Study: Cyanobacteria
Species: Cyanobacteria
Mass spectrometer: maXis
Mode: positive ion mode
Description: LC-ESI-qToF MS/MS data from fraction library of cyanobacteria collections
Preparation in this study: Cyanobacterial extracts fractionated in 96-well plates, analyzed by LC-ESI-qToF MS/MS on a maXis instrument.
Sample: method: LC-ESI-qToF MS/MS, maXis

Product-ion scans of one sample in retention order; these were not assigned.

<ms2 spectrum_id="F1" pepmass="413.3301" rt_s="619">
<MZ>216.2657 243.9393 302.1463 316.2233 325.7512 372.4176 389.7259 410.4716 411.2792 411.3068 411.4842</MZ>
<I>44 45 58 45 40 42 67 73 35 84 100</I>
</ms2>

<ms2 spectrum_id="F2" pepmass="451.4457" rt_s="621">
<MZ>178.9816 188.9858 190.8950 216.9216 221.2226 252.8759 253.1956 261.0176 350.4203 362.9258 374.0359 380.8492 394.1583 405.9215 413.2573 427.2062 448.2969 449.1987</MZ>
<I>76 100 74 85 78 96 72 69 72 70 74 78 76 72 91 81 85 89</I>
</ms2>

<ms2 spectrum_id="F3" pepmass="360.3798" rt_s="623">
<MZ>118.0626 127.0040 158.9606 163.1145 204.9207 221.2016 226.9498 319.0781 329.7609 335.7151 340.3478 342.1347 358.3550</MZ>
<I>26 26 93 21 19 20 100 21 26 20 24 22 17</I>
</ms2>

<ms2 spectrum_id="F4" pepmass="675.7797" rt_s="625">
<MZ>136.1166 181.1561 216.8401 225.1840 296.8954 306.9034 338.3404 339.3426 340.3528 341.3412 443.8589 473.9354 498.3198 542.8177 642.2715 663.4608 672.5660 673.2953</MZ>
<I>10 13 15 10 12 10 100 25 13 10 10 11 12 10 12 11 15 58</I>
</ms2>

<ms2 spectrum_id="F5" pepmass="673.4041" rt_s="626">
<MZ>226.9459 331.6776 335.1702 338.3343 339.3444 360.3083 430.9086 482.2136 510.2077 527.2028 542.2391 584.2347 599.2688 642.2797 643.2841 644.2911 670.4682 671.7366</MZ>
<I>35 32 30 47 34 36 29 32 31 65 41 28 32 64 100 34 31 31</I>
</ms2>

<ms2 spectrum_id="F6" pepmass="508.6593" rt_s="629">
<MZ>133.0865 137.0753 158.9635 173.0622 174.0980 185.1321 226.9516 259.9171 308.8883 318.7779 360.3281 403.3610 437.1926 441.3021 442.8708 505.5178 505.7505 506.5676</MZ>
<I>55 39 35 35 38 41 100 38 42 40 36 36 43 38 39 36 37 57</I>
</ms2>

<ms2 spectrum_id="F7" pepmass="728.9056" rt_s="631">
<MZ>80.0963 158.9631 184.8883 226.9512 320.8649 333.0779 389.0669 404.9091 524.8342 526.0108 528.9226 569.4393 619.7376 659.7703 685.4337 686.4380 688.4598 703.4381</MZ>
<I>8 15 7 20 14 9 7 8 10 13 9 10 9 8 100 51 12 8</I>
</ms2>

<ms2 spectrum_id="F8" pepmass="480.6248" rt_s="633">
<MZ>201.0933 226.8839 228.2711 252.8799 276.9368 339.2561 366.7898 382.4370 390.3242 413.2615 422.2731 441.3006 446.2697 450.5138</MZ>
<I>44 37 42 33 34 44 35 36 35 42 41 100 35 33</I>
</ms2>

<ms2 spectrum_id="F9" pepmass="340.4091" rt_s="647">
<MZ>71.0978 109.0277 156.1323 186.1867 205.1951 212.1934 240.2388 251.2365 254.0648 254.2424 263.1094 269.3021 296.3435 301.1390 321.3058 322.3157 338.1641 338.3417</MZ>
<I>26 27 25 24 22 22 24 26 27 24 32 22 28 24 32 38 26 100</I>
</ms2>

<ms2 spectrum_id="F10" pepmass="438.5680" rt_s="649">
<MZ>146.1167 158.9655 186.8828 188.9948 238.9145 254.8779 291.7228 301.1809 305.1768 371.1581 391.0088 392.9397 396.7959 399.2260 436.2273 436.9551</MZ>
<I>71 68 66 100 80 73 80 62 91 57 62 68 64 66 70 70</I>
</ms2>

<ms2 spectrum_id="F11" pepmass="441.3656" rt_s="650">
<MZ>185.8947 190.8912 226.9486 238.9033 247.0503 256.9169 257.2967 276.1042 306.8879 323.9743 376.8816 377.2372 384.0209 411.1267 438.5013 439.2797 439.5098</MZ>
<I>23 19 23 23 20 20 22 18 20 27 19 18 19 26 100 30 43</I>
</ms2>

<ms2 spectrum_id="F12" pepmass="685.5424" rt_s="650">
<MZ>158.9624 226.9510 235.0977 243.9286 264.1302 336.9266 435.3652 447.9006 461.4003 488.2969 498.8979 510.2162 542.1861 557.4610 592.8029 644.3032 650.9284 682.0080</MZ>
<I>69 100 43 37 38 36 40 47 46 45 39 38 38 41 41 38 39 40</I>
</ms2>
